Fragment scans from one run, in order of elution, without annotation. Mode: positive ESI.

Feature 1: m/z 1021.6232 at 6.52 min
<peaks>
520.3377 ... 999
542.3154 ... 669
543.3201 ... 330
521.3394 ... 321
544.3312 ... 203
184.0603 ... 149
483.2390 ... 130
525.2646 ... 128
519.4297 ... 101
522.3425 ... 101
851.5545 ... 93
405.7639 ... 91
745.3586 ... 89
104.0893 ... 86
659.3412 ... 80
296.1212 ... 79
406.2526 ... 78
428.2845 ... 78
418.9478 ... 76
856.4575 ... 76
502.4851 ... 74
559.2886 ... 74
753.1343 ... 74
280.1246 ... 73
543.3668 ... 73
317.1830 ... 71
469.9988 ... 71
548.2905 ... 70
272.1502 ... 67
346.2390 ... 67
494.3325 ... 67
582.3508 ... 67
256.7409 ... 66
481.2301 ... 66
484.2694 ... 66
504.2959 ... 66
</peaks>

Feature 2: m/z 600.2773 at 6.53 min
<peaks>
483.2473 ... 999
104.0882 ... 658
542.3172 ... 374
146.9674 ... 271
497.1899 ... 235
484.2515 ... 224
543.3115 ... 172
198.1163 ... 167
485.1976 ... 163
381.1999 ... 156
544.3364 ... 152
457.2394 ... 150
216.9799 ... 145
281.0104 ... 143
275.0537 ... 141
350.9938 ... 141
503.1939 ... 141
184.0617 ... 139
286.9365 ... 132
472.9945 ... 130
546.2592 ... 125
136.0680 ... 123
436.2032 ... 121
507.4167 ... 121
359.1561 ... 119
398.8301 ... 119
359.2353 ... 117
531.0746 ... 117
545.3480 ... 114
242.1703 ... 112
539.1357 ... 112
597.9975 ... 112
219.2082 ... 108
273.0988 ... 106
337.1946 ... 106
227.1645 ... 103
</peaks>

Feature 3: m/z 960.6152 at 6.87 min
<peaks>
480.3047 ... 999
339.2847 ... 571
522.3520 ... 327
481.3098 ... 250
462.2923 ... 174
523.3568 ... 146
184.0629 ... 125
438.2929 ... 93
340.2847 ... 92
482.3102 ... 72
544.3355 ... 64
463.2934 ... 55
185.0679 ... 47
524.2778 ... 46
518.3085 ... 41
504.3522 ... 38
482.2607 ... 34
439.2962 ... 33
522.4501 ... 32
198.0401 ... 30
545.3391 ... 30
202.1181 ... 29
104.0873 ... 29
502.2882 ... 29
520.5040 ... 26
542.3206 ... 26
483.3171 ... 26
208.0626 ... 26
463.7490 ... 26
800.3091 ... 25
283.8903 ... 25
106.0311 ... 24
619.6176 ... 24
617.6003 ... 24
123.9499 ... 24
315.3199 ... 24
</peaks>

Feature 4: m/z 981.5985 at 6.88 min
<peaks>
502.2868 ... 999
544.3375 ... 615
503.2887 ... 291
522.3456 ... 204
545.3448 ... 163
546.2703 ... 159
546.3442 ... 128
496.3366 ... 112
480.3083 ... 85
547.3630 ... 83
460.2750 ... 78
532.3305 ... 74
524.2569 ... 73
199.8240 ... 71
504.3105 ... 71
544.7816 ... 71
497.3346 ... 67
363.8338 ... 63
174.0415 ... 61
504.3536 ... 61
769.7107 ... 61
481.2906 ... 58
621.3358 ... 57
978.5991 ... 56
335.2270 ... 54
339.3892 ... 54
977.6500 ... 53
344.1522 ... 52
834.5792 ... 52
921.9889 ... 52
498.3395 ... 51
505.3499 ... 51
713.0500 ... 49
978.4333 ... 49
295.0207 ... 47
350.8969 ... 46
</peaks>

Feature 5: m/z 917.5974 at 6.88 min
<peaks>
480.3040 ... 999
438.2937 ... 657
339.2814 ... 643
544.3329 ... 244
439.2947 ... 233
481.3029 ... 198
463.2930 ... 142
462.2928 ... 102
266.2875 ... 101
545.3347 ... 92
216.0520 ... 83
340.2856 ... 82
464.2971 ... 77
340.3237 ... 76
419.2612 ... 68
258.1151 ... 67
308.2888 ... 66
183.0623 ... 64
393.2519 ... 64
168.0550 ... 63
104.0889 ... 62
200.0883 ... 61
460.7572 ... 61
213.1460 ... 60
284.2787 ... 58
467.1801 ... 58
194.0103 ... 57
223.0839 ... 57
420.2806 ... 56
297.2649 ... 55
390.7526 ... 55
436.5146 ... 55
483.3458 ... 55
482.3193 ... 54
485.2583 ... 54
654.1448 ... 54
</peaks>

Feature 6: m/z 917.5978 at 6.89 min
<peaks>
480.3039 ... 999
339.2827 ... 465
438.2964 ... 393
481.3088 ... 307
482.3553 ... 260
104.0903 ... 250
462.2966 ... 244
544.3378 ... 194
419.2503 ... 167
485.2554 ... 160
463.2993 ... 155
86.0783 ... 107
100.0237 ... 102
118.0692 ... 99
420.2665 ... 98
482.3052 ... 95
792.3151 ... 95
462.3799 ... 93
198.0406 ... 92
300.1199 ... 90
515.7886 ... 87
545.3368 ... 87
341.2972 ... 86
439.2869 ... 86
265.2503 ... 84
216.0582 ... 83
340.2893 ... 83
437.2083 ... 81
308.2956 ... 80
154.9932 ... 78
460.2920 ... 78
502.2876 ... 78
524.2657 ... 78
462.0210 ... 77
325.1774 ... 75
568.3558 ... 75
</peaks>

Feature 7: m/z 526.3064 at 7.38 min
<peaks>
184.0625 ... 999
341.3004 ... 363
465.2307 ... 303
185.0678 ... 205
98.9658 ... 168
124.9843 ... 153
167.9667 ... 96
86.0788 ... 95
342.3022 ... 91
341.2595 ... 75
242.0403 ... 63
249.1904 ... 63
85.0795 ... 62
186.0656 ... 62
198.9621 ... 61
484.2888 ... 61
234.2116 ... 58
380.2494 ... 58
88.0299 ... 56
121.9877 ... 56
134.9840 ... 55
343.3093 ... 55
106.0331 ... 54
352.2998 ... 54
124.9191 ... 53
254.0816 ... 52
467.2289 ... 52
80.9261 ... 51
243.2015 ... 51
104.0869 ... 50
149.1220 ... 50
313.0752 ... 50
332.2163 ... 50
421.1803 ... 50
379.2693 ... 49
466.2281 ... 48
</peaks>

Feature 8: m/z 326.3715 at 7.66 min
<peaks>
326.3711 ... 999
186.2100 ... 518
188.2141 ... 129
185.1989 ... 115
93.0507 ... 102
187.2095 ... 102
184.1922 ... 99
280.1445 ... 93
225.1106 ... 86
222.9711 ... 74
119.0716 ... 72
174.9659 ... 72
212.2298 ... 65
219.0786 ... 63
307.1449 ... 58
324.1924 ... 51
</peaks>

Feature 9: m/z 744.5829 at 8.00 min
<peaks>
184.0607 ... 999
263.1965 ... 123
76.8887 ... 111
603.5328 ... 110
553.9562 ... 105
138.0441 ... 103
183.9997 ... 101
575.5017 ... 101
385.2746 ... 100
402.8541 ... 98
325.2638 ... 96
168.0280 ... 95
359.9139 ... 95
86.0747 ... 93
288.9362 ... 93
294.1883 ... 93
476.1908 ... 93
486.2073 ... 93
537.5170 ... 93
486.2774 ... 91
185.0633 ... 90
472.1088 ... 86
545.2368 ... 86
604.5392 ... 86
136.0587 ... 85
176.0538 ... 85
265.2484 ... 85
154.9983 ... 83
602.5223 ... 83
560.5070 ... 81
606.5557 ... 81
526.4078 ... 80
601.5126 ... 80
605.5367 ... 78
705.4807 ... 78
389.2532 ... 76
</peaks>

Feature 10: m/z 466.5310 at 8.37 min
<peaks>
466.5270 ... 999
140.0523 ... 302
127.0347 ... 172
339.2834 ... 167
154.9980 ... 158
177.0524 ... 151
311.7263 ... 151
93.0489 ... 144
371.1833 ... 132
242.2756 ... 130
299.1843 ... 130
331.2067 ... 120
392.8859 ... 106
353.2622 ... 94
445.3815 ... 92
168.0307 ... 90
201.0401 ... 90
343.3564 ... 90
292.9792 ... 85
253.9584 ... 82
438.0616 ... 80
378.8131 ... 78
269.1351 ... 75
381.1421 ... 75
295.3079 ... 73
255.9423 ... 59
331.2646 ... 54
</peaks>

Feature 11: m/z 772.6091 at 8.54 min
<peaks>
184.0623 ... 999
185.0650 ... 115
772.6106 ... 114
770.5953 ... 91
112.0725 ... 69
119.0240 ... 68
137.0624 ... 64
687.2510 ... 60
167.1324 ... 58
265.2614 ... 58
319.2187 ... 58
134.0740 ... 57
338.2747 ... 57
387.2829 ... 57
497.4093 ... 57
197.1102 ... 56
231.9870 ... 56
342.2373 ... 56
575.5089 ... 56
596.3946 ... 56
86.0747 ... 54
339.2832 ... 52
755.1108 ... 52
98.9628 ... 51
172.1844 ... 50
359.0018 ... 50
709.4825 ... 50
245.8347 ... 48
313.2619 ... 48
163.9987 ... 45
307.9226 ... 45
125.1193 ... 44
601.5370 ... 44
190.0023 ... 42
494.1869 ... 42
510.3767 ... 41
</peaks>

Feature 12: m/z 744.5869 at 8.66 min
<peaks>
184.0620 ... 999
605.5458 ... 117
742.5784 ... 107
96.0221 ... 87
575.4956 ... 85
185.0673 ... 78
363.2940 ... 75
109.0850 ... 72
163.8335 ... 71
258.8033 ... 69
175.0268 ... 68
458.9336 ... 67
194.9970 ... 64
270.9680 ... 64
285.1953 ... 64
313.0055 ... 64
429.0838 ... 63
244.9662 ... 60
705.4650 ... 57
182.1788 ... 55
211.0474 ... 55
222.8588 ... 55
561.4119 ... 55
243.1525 ... 54
321.0580 ... 54
384.7564 ... 54
584.4598 ... 54
128.9377 ... 52
204.0791 ... 52
457.5421 ... 51
741.5983 ... 51
354.8897 ... 50
503.2974 ... 50
96.1118 ... 49
345.0422 ... 49
453.1812 ... 49
</peaks>

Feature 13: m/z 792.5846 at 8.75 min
<peaks>
184.0627 ... 999
605.5487 ... 697
606.5475 ... 324
185.0641 ... 210
111.1003 ... 148
604.5403 ... 117
146.9697 ... 116
308.2895 ... 115
352.2785 ... 107
124.9865 ... 104
734.4968 ... 90
225.0306 ... 88
134.9897 ... 86
173.1251 ... 86
788.6168 ... 86
113.1191 ... 84
473.4928 ... 84
790.5922 ... 84
121.0850 ... 82
227.1140 ... 78
231.1343 ... 78
322.2775 ... 78
337.2660 ... 78
352.2246 ... 75
788.5502 ... 75
95.0679 ... 74
337.1377 ... 74
463.1937 ... 74
601.5283 ... 74
184.1079 ... 73
495.4258 ... 71
590.2557 ... 71
392.2954 ... 70
606.6536 ... 70
733.5023 ... 70
792.5916 ... 70
</peaks>

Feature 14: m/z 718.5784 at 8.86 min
<peaks>
184.0615 ... 999
86.0766 ... 140
185.0654 ... 115
66.9847 ... 96
183.9702 ... 88
434.9675 ... 87
163.1801 ... 83
367.9617 ... 82
114.0960 ... 81
177.1081 ... 77
124.9863 ... 75
483.1049 ... 73
577.5015 ... 72
399.2159 ... 68
715.5376 ... 67
176.0540 ... 63
146.9886 ... 62
336.8857 ... 62
167.1685 ... 61
185.0964 ... 60
328.2863 ... 60
439.2067 ... 60
565.3987 ... 60
272.1112 ... 59
189.0637 ... 58
199.0999 ... 58
253.1860 ... 58
323.1058 ... 58
339.2799 ... 58
454.2396 ... 58
581.4980 ... 58
650.3534 ... 56
81.0479 ... 54
284.2794 ... 53
574.5251 ... 53
184.8017 ... 52
</peaks>

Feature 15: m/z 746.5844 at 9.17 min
<peaks>
184.0620 ... 999
606.5513 ... 134
604.5473 ... 96
605.5424 ... 90
382.3000 ... 79
353.2358 ... 77
185.0706 ... 75
607.5614 ... 75
134.9963 ... 72
86.0784 ... 70
161.9758 ... 67
199.1165 ... 66
386.2213 ... 63
388.9511 ... 63
313.2583 ... 62
255.1095 ... 61
560.4995 ... 61
143.0929 ... 60
388.2301 ... 59
482.3513 ... 59
132.9689 ... 58
573.4956 ... 58
576.9857 ... 58
548.3604 ... 57
97.0820 ... 55
163.9936 ... 53
683.4778 ... 53
317.1902 ... 52
387.1380 ... 52
441.2583 ... 52
339.2758 ... 51
534.9666 ... 51
743.5092 ... 51
137.0903 ... 50
241.9848 ... 50
349.2901 ... 50
</peaks>

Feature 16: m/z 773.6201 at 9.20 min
<peaks>
184.0623 ... 999
185.0628 ... 161
264.2628 ... 154
387.2887 ... 98
339.2871 ... 93
173.0488 ... 76
334.2885 ... 73
186.0652 ... 71
601.5195 ... 70
81.0531 ... 68
104.0889 ... 62
194.9861 ... 60
771.6133 ... 58
391.0865 ... 57
402.7420 ... 56
599.4880 ... 56
770.6111 ... 56
88.9333 ... 55
124.9835 ... 55
163.1340 ... 55
170.1891 ... 53
173.9627 ... 53
630.6063 ... 53
307.9711 ... 52
641.3696 ... 52
771.5314 ... 51
121.0846 ... 49
133.0513 ... 46
163.9970 ... 46
565.5914 ... 46
145.9825 ... 45
260.9338 ... 45
313.2728 ... 45
651.0113 ... 45
107.9477 ... 44
252.2974 ... 44
</peaks>

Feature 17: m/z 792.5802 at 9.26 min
<peaks>
184.0614 ... 999
605.5483 ... 351
606.5539 ... 157
592.3737 ... 93
86.0787 ... 87
604.5284 ... 87
607.5004 ... 77
337.2755 ... 76
89.1135 ... 72
137.9017 ... 67
176.9942 ... 67
208.1317 ... 65
607.6523 ... 65
497.0904 ... 63
655.8551 ... 63
501.0829 ... 62
733.4889 ... 61
792.5807 ... 61
314.9991 ... 60
542.4324 ... 60
380.2034 ... 58
459.2910 ... 58
602.5471 ... 58
146.9682 ... 57
225.8572 ... 57
360.2574 ... 57
266.2403 ... 55
480.8441 ... 55
728.5763 ... 55
198.9652 ... 54
368.8659 ... 54
459.2461 ... 53
735.5097 ... 53
557.2553 ... 52
731.4951 ... 52
205.1026 ... 51
</peaks>

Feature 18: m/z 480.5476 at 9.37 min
<peaks>
480.5459 ... 999
176.0567 ... 156
337.0937 ... 151
254.2818 ... 136
259.0559 ... 129
182.8852 ... 125
339.2910 ... 125
343.2048 ... 123
158.9514 ... 116
283.1611 ... 116
341.1978 ... 116
188.8751 ... 114
162.0342 ... 112
405.2882 ... 110
345.1160 ... 105
161.0034 ... 103
475.7924 ... 103
138.8911 ... 94
147.1044 ... 94
242.2666 ... 94
342.3922 ... 94
400.1778 ... 94
381.3247 ... 92
431.3143 ... 92
218.1943 ... 90
80.9280 ... 88
156.9725 ... 88
270.3041 ... 85
421.4260 ... 83
361.1714 ... 79
311.1547 ... 77
161.1876 ... 72
413.1904 ... 72
226.9312 ... 70
237.9263 ... 70
308.2998 ... 70
</peaks>

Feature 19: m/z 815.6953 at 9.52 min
<peaks>
184.0621 ... 999
207.9847 ... 210
185.0651 ... 150
165.1515 ... 121
186.0658 ... 119
344.9716 ... 83
167.0681 ... 75
311.2069 ... 72
85.0393 ... 67
113.0830 ... 66
80.9118 ... 65
314.9954 ... 64
759.5638 ... 64
339.2851 ... 63
124.9903 ... 62
177.0973 ... 62
133.0859 ... 61
340.2826 ... 60
361.2691 ... 60
235.1559 ... 59
264.2607 ... 59
390.7921 ... 59
520.1324 ... 59
185.0962 ... 57
98.9648 ... 56
642.4280 ... 56
107.9478 ... 55
626.5848 ... 55
673.7631 ... 54
167.9687 ... 53
204.1725 ... 53
274.0788 ... 53
626.9581 ... 53
631.4908 ... 53
309.1902 ... 52
432.8055 ... 52
</peaks>

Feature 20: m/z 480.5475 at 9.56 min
<peaks>
480.5452 ... 999
337.0954 ... 158
245.0717 ... 115
256.2938 ... 96
324.2715 ... 96
103.9856 ... 86
477.4845 ... 86
168.0641 ... 85
314.1845 ... 80
407.2873 ... 78
193.9440 ... 75
297.1452 ... 75
437.7203 ... 72
478.5233 ... 72
223.0515 ... 69
230.2402 ... 66
362.1805 ... 65
151.0023 ... 63
184.8781 ... 63
228.2625 ... 62
168.0461 ... 60
254.2752 ... 60
420.9360 ... 59
238.1316 ... 57
218.9112 ... 56
226.2427 ... 55
231.1854 ... 55
319.8442 ... 55
343.2201 ... 55
465.5063 ... 50
344.9569 ... 49
390.3837 ... 49
225.0243 ... 46
339.2650 ... 45
216.9097 ... 43
461.4919 ... 42
</peaks>

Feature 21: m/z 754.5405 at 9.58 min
<peaks>
184.0614 ... 999
117.0733 ... 266
571.4723 ... 198
697.4717 ... 187
695.4534 ... 144
754.5298 ... 135
572.4639 ... 132
696.4558 ... 129
361.2736 ... 124
549.4859 ... 124
146.9680 ... 115
186.1172 ... 108
159.1069 ... 105
337.3012 ... 105
461.3974 ... 105
337.2620 ... 104
420.3322 ... 104
379.1880 ... 102
567.2475 ... 102
711.6174 ... 101
123.0639 ... 99
299.2905 ... 98
382.7578 ... 96
157.0893 ... 94
289.2850 ... 94
342.7668 ... 94
390.2929 ... 94
429.0952 ... 94
540.5952 ... 94
265.9156 ... 91
332.2888 ... 91
216.1927 ... 90
394.1157 ... 90
416.2826 ... 90
712.2062 ... 90
364.2980 ... 87
</peaks>

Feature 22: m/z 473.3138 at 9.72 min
<peaks>
361.1875 ... 999
305.1232 ... 882
249.0604 ... 343
362.1901 ... 335
417.2488 ... 178
306.1287 ... 158
363.1909 ... 122
81.0495 ... 112
362.2444 ... 107
151.0974 ... 102
147.1053 ... 99
162.0390 ... 94
212.2327 ... 92
364.1994 ... 89
168.1619 ... 84
268.1540 ... 82
184.8826 ... 81
371.1789 ... 81
418.2623 ... 79
216.9124 ... 77
244.8537 ... 77
259.0970 ... 74
471.2623 ... 74
173.0188 ... 73
457.1542 ... 73
161.1141 ... 64
471.3400 ... 63
172.0591 ... 61
356.2572 ... 61
187.1411 ... 59
200.8426 ... 59
360.9516 ... 59
305.9128 ... 56
193.1196 ... 54
304.7109 ... 54
331.9700 ... 51
</peaks>

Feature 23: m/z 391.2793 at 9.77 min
<peaks>
149.0102 ... 999
150.0122 ... 174
169.0167 ... 105
332.1917 ... 105
110.0570 ... 99
124.0764 ... 97
217.0535 ... 95
204.0819 ... 92
107.9480 ... 85
150.9121 ... 85
91.8789 ... 84
228.1067 ... 81
146.9983 ... 78
181.0375 ... 77
332.9930 ... 69
151.0122 ... 67
345.1382 ... 67
391.2802 ... 67
184.8734 ... 66
389.2538 ... 66
121.0193 ... 63
315.1652 ... 63
255.0591 ... 57
80.9262 ... 54
185.8736 ... 50
302.0350 ... 50
150.8217 ... 45
138.8912 ... 42
281.0276 ... 35
</peaks>

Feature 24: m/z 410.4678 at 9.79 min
<peaks>
410.4688 ... 999
214.2455 ... 162
186.2123 ... 159
363.1497 ... 155
277.0225 ... 152
301.1337 ... 143
393.1183 ... 133
147.0970 ... 117
254.0882 ... 112
277.1615 ... 112
176.0512 ... 107
334.3035 ... 107
88.0543 ... 105
243.7571 ... 105
288.1942 ... 100
183.9971 ... 95
266.9836 ... 88
104.0079 ... 86
243.2731 ... 86
171.0698 ... 83
310.1873 ... 83
358.3017 ... 83
237.0836 ... 81
343.1906 ... 81
354.7882 ... 81
275.2683 ... 76
186.2313 ... 67
242.2695 ... 67
</peaks>

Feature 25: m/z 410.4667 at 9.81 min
<peaks>
410.4663 ... 999
184.8864 ... 111
152.0594 ... 110
301.1300 ... 97
176.0580 ... 93
242.2662 ... 90
111.0854 ... 89
401.9886 ... 89
194.0103 ... 82
242.0806 ... 81
349.2195 ... 81
80.9279 ... 77
242.8390 ... 77
364.2109 ... 76
105.1057 ... 71
181.0853 ... 66
350.1712 ... 64
347.2126 ... 63
214.2446 ... 61
189.0060 ... 53
405.7560 ... 45
</peaks>

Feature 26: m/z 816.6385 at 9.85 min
<peaks>
184.0608 ... 999
146.9660 ... 239
615.5617 ... 223
758.5173 ... 173
124.0761 ... 171
197.2134 ... 171
758.5250 ... 168
86.0747 ... 159
552.4924 ... 159
222.1229 ... 146
228.1123 ... 146
221.1306 ... 143
216.9066 ... 139
434.1836 ... 139
87.0255 ... 137
146.9956 ... 137
464.7771 ... 134
755.7824 ... 134
278.0224 ... 132
346.0837 ... 132
211.2290 ... 130
267.2660 ... 130
320.8936 ... 130
568.1334 ... 130
90.9567 ... 127
133.0744 ... 127
578.4189 ... 127
89.0440 ... 125
207.9843 ... 125
510.7807 ... 125
757.5145 ... 125
311.0069 ... 123
389.2765 ... 121
118.0628 ... 118
185.0664 ... 118
384.9233 ... 118
</peaks>

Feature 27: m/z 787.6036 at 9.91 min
<peaks>
184.0622 ... 999
605.5460 ... 118
185.0644 ... 99
146.9677 ... 90
787.5969 ... 81
158.1180 ... 55
769.6687 ... 53
224.0119 ... 52
310.2859 ... 52
602.4943 ... 52
708.4730 ... 52
109.0602 ... 51
164.9782 ... 51
374.9890 ... 51
731.4865 ... 51
106.0293 ... 50
351.2703 ... 50
355.3433 ... 50
728.5291 ... 50
111.0668 ... 49
125.0817 ... 49
279.2543 ... 49
785.4890 ... 49
104.0892 ... 48
339.1668 ... 48
360.1372 ... 48
352.2845 ... 47
163.1396 ... 46
176.0252 ... 46
327.2754 ... 46
731.5281 ... 46
587.5400 ... 46
190.0109 ... 45
352.8929 ... 45
506.5005 ... 45
655.4031 ... 45
</peaks>

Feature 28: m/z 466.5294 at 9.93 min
<peaks>
466.5312 ... 999
242.2879 ... 138
462.5000 ... 132
134.9871 ... 128
180.9543 ... 118
185.0069 ... 110
202.0390 ... 110
292.2920 ... 106
96.9125 ... 102
258.1508 ... 102
175.1343 ... 100
210.9893 ... 96
464.3230 ... 94
87.9703 ... 92
229.9446 ... 88
270.2971 ... 88
285.7995 ... 88
337.0933 ... 88
367.0504 ... 88
429.2931 ... 88
400.3601 ... 86
214.0904 ... 82
251.1306 ... 82
330.0280 ... 82
259.1580 ... 74
284.1349 ... 74
295.2154 ... 74
350.1563 ... 72
400.7620 ... 72
406.2246 ... 72
95.0949 ... 68
238.1376 ... 68
385.3018 ... 68
161.0410 ... 66
302.8746 ... 54
464.8415 ... 48
</peaks>

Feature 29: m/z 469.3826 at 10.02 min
<peaks>
469.3828 ... 999
466.5378 ... 300
467.5342 ... 131
138.0210 ... 130
89.0424 ... 126
258.8163 ... 113
242.0503 ... 109
218.0623 ... 105
124.0721 ... 104
184.8801 ... 98
304.6841 ... 96
340.3064 ... 94
346.1992 ... 94
162.0369 ... 91
115.0580 ... 89
272.0394 ... 89
304.9721 ... 87
367.2414 ... 87
466.4770 ... 87
315.0067 ... 83
400.1974 ... 83
134.0052 ... 81
147.0346 ... 81
368.1300 ... 81
289.1371 ... 80
252.1214 ... 78
275.0907 ... 76
176.0621 ... 74
201.1137 ... 74
242.2787 ... 72
467.3576 ... 72
466.4384 ... 68
403.2142 ... 67
138.9335 ... 65
198.0552 ... 65
331.1493 ... 59
</peaks>

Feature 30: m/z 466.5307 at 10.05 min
<peaks>
466.5325 ... 999
117.0778 ... 167
89.0423 ... 157
350.9198 ... 157
228.9451 ... 136
120.9668 ... 134
195.9594 ... 134
271.3051 ... 134
463.3218 ... 131
134.9850 ... 128
233.8958 ... 128
351.2513 ... 128
184.8784 ... 126
90.9549 ... 121
380.4129 ... 121
397.1888 ... 121
223.8629 ... 118
162.0443 ... 116
329.2019 ... 110
146.9886 ... 105
337.9337 ... 105
451.2112 ... 105
104.9897 ... 103
263.7098 ... 103
208.9069 ... 95
250.1113 ... 95
197.0016 ... 92
300.8166 ... 90
217.0739 ... 87
149.0106 ... 82
242.2728 ... 82
266.9740 ... 80
419.2169 ... 80
423.3421 ... 69
136.9392 ... 64
</peaks>

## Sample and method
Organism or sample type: Homo sapiens
Acquired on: maXis
Sample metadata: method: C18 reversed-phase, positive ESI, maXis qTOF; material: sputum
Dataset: Cross Sectional CF Sputum Samples
